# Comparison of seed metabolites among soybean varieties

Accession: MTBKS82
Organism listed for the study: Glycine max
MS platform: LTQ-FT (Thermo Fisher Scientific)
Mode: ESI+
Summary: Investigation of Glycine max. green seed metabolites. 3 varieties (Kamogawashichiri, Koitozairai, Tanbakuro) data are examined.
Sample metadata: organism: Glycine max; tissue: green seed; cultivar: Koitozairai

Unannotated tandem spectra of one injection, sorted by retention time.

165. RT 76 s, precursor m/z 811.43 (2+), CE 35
major at m/z 736.66.
moderate at m/z 666.14,679.84,680.58,722.68,737.62,788.22,1164.62,1165.64.
minor at m/z 793.16,794.06,1065.56,1221.60,1222.62.

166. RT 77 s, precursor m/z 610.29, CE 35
major at m/z 397.26,448.27.
moderate at m/z 195.12,236.21,365.20,368.43,396.43,398.29,436.22,449.28,577.37,578.37.
minor at m/z 366.31,593.35.

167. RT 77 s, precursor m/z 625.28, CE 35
major at m/z 413.29,607.37,608.47.
moderate at m/z 381.24,395.29,411.35,414.23,593.36.
minor at m/z 195.12,396.35,412.62,594.34.

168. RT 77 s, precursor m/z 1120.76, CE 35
major at m/z 665.23,666.22,1044.54,1102.50.
moderate at m/z 647.57,893.30,1084.60,1101.40,1103.43.
minor at m/z 570.94,607.40,860.65,892.41,1085.99.

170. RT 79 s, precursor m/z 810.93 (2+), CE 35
major at m/z 680.51,736.66.
moderate at m/z 666.10,679.84,722.61,737.60,788.10,1065.64,1164.59,1165.60,1221.62.
minor at m/z 788.96,793.23,1222.54.

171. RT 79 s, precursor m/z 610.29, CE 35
major at m/z 397.32,448.30.
moderate at m/z 195.20,236.28,365.32,368.27,398.29,436.23,449.29,577.35,578.36.
minor at m/z 366.34,396.30,450.35.

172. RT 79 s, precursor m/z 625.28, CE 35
major at m/z 413.30,607.33.
moderate at m/z 395.25,414.35,593.30,608.36.
minor at m/z 195.24,381.28,396.40,411.46,594.35,609.26.

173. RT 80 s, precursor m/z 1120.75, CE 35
major at m/z 666.35,1044.41,1101.57,1102.49.
moderate at m/z 570.73,665.33,892.63,893.31,950.48,1084.06,1084.85.
minor at m/z 598.26,667.42,1085.60.

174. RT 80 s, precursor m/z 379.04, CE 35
major at m/z 310.00.
moderate at m/z 311.06,312.00.

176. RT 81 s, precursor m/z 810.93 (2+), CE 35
major at m/z 736.64.
moderate at m/z 665.80,666.54,679.87,680.53,722.66,737.55,788.21,793.57,1164.58,1165.51.
minor at m/z 1065.54,1066.58,1221.68.

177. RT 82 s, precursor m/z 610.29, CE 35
major at m/z 397.33,448.29.
moderate at m/z 195.15,365.15,368.32,396.69,398.36,436.07,449.29,577.35.
minor at m/z 236.22,366.32,395.43,578.40.

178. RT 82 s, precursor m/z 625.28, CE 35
major at m/z 413.20,607.27,608.35.
moderate at m/z 381.28,395.24,414.32,593.23.
minor at m/z 195.11,354.35,363.38,396.32,411.29,594.35.

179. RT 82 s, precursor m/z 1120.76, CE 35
major at m/z 665.60,666.43,1102.42.
moderate at m/z 1044.52,1084.64.
minor at m/z 485.34,647.24,667.45,892.45,893.53,1085.58,1103.53.

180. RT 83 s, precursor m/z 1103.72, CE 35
major at m/z 665.35,666.35.
moderate at m/z 485.37,486.34,607.29,647.36,648.44,667.45,892.61,1043.41,1044.50,1083.56,1084.65.
minor at m/z 339.21.

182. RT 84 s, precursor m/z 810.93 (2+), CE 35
major at m/z 680.09,736.36,737.11.
moderate at m/z 666.17,681.12,722.73,738.02,787.84,788.57,793.36,1065.52,1164.62,1165.52,1221.62.

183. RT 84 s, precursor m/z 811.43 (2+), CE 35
major at m/z 680.05,736.35,737.12.
moderate at m/z 666.12,681.00,722.65,738.01,787.85,788.64,1065.48,1164.66,1165.73,1221.66,1222.62.

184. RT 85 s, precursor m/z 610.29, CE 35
major at m/z 397.22,448.27.
moderate at m/z 195.07,365.28,368.15,398.25,436.23,449.31,577.38.
minor at m/z 236.16,366.26,395.31,399.34,578.34.

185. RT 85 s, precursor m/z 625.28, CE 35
major at m/z 413.28,607.34,608.39.
moderate at m/z 381.22,395.41,414.25,593.37.
minor at m/z 195.19,294.46,363.31,396.40,411.41,412.60,594.29.

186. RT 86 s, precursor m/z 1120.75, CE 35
major at m/z 665.34,666.30,1084.72,1102.48.
moderate at m/z 542.11,570.43,892.69,1044.23,1044.96,1101.54.
minor at m/z 648.48,667.48,893.48,1103.15.

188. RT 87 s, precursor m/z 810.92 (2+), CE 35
major at m/z 679.85,736.63.
moderate at m/z 665.83,666.53,680.53,722.69,737.54,788.16,1065.51,1164.59,1165.63.
minor at m/z 793.18,1221.59,1222.59.

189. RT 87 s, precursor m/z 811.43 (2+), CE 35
major at m/z 680.09,736.39,737.14,1164.65.
moderate at m/z 666.19,681.05,722.62,727.84,738.04,787.92,788.64,1065.54,1165.70,1222.63.

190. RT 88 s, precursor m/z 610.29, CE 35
major at m/z 397.29,448.28.
moderate at m/z 195.18,365.27,368.29,396.58,398.27,436.12,449.29,577.29.
minor at m/z 236.21,366.24,450.26,578.31.

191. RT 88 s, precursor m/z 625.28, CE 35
major at m/z 413.29,607.35,608.38.
moderate at m/z 381.33,395.33,411.28,414.28,593.32.
minor at m/z 195.25,396.23,448.34,450.29,594.36,609.46.

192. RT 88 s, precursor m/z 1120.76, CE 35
major at m/z 666.33,1102.64.
moderate at m/z 570.49,665.23,667.39,891.70,892.98,1044.02,1044.64,1084.58,1101.95,1103.55.
minor at m/z 648.39,1045.42.

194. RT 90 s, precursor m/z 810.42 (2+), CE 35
major at m/z 680.10,736.65.
moderate at m/z 666.13,681.12,722.58,737.52,788.70,793.64,1164.67,1165.59.
minor at m/z 667.17,787.94,1065.46,1221.63.

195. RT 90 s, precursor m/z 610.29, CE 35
major at m/z 397.32,448.31.
moderate at m/z 195.15,365.26,368.21,396.50,398.37,436.23,449.25,577.30,578.33.
minor at m/z 236.20,366.35,450.33.

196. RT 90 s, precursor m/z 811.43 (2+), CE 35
major at m/z 680.08,736.65.
moderate at m/z 666.57,681.07,722.67,737.64,788.15,793.55,1065.50,1164.59,1165.62,1221.56.
minor at m/z 665.88,1222.63.

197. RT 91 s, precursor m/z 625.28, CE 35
major at m/z 413.26,607.38,608.36.
moderate at m/z 381.25,395.28,414.31,593.34.
minor at m/z 396.30,411.66,412.57,448.42,594.28,609.36.

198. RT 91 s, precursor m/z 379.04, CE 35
major at m/z 310.02.
moderate at m/z 311.05,312.04.

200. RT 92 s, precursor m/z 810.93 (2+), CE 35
major at m/z 680.07,736.65.
moderate at m/z 666.04,681.16,722.68,737.55,787.87,788.63,793.27,1065.47,1164.58,1165.58.
minor at m/z 727.87,1222.65.
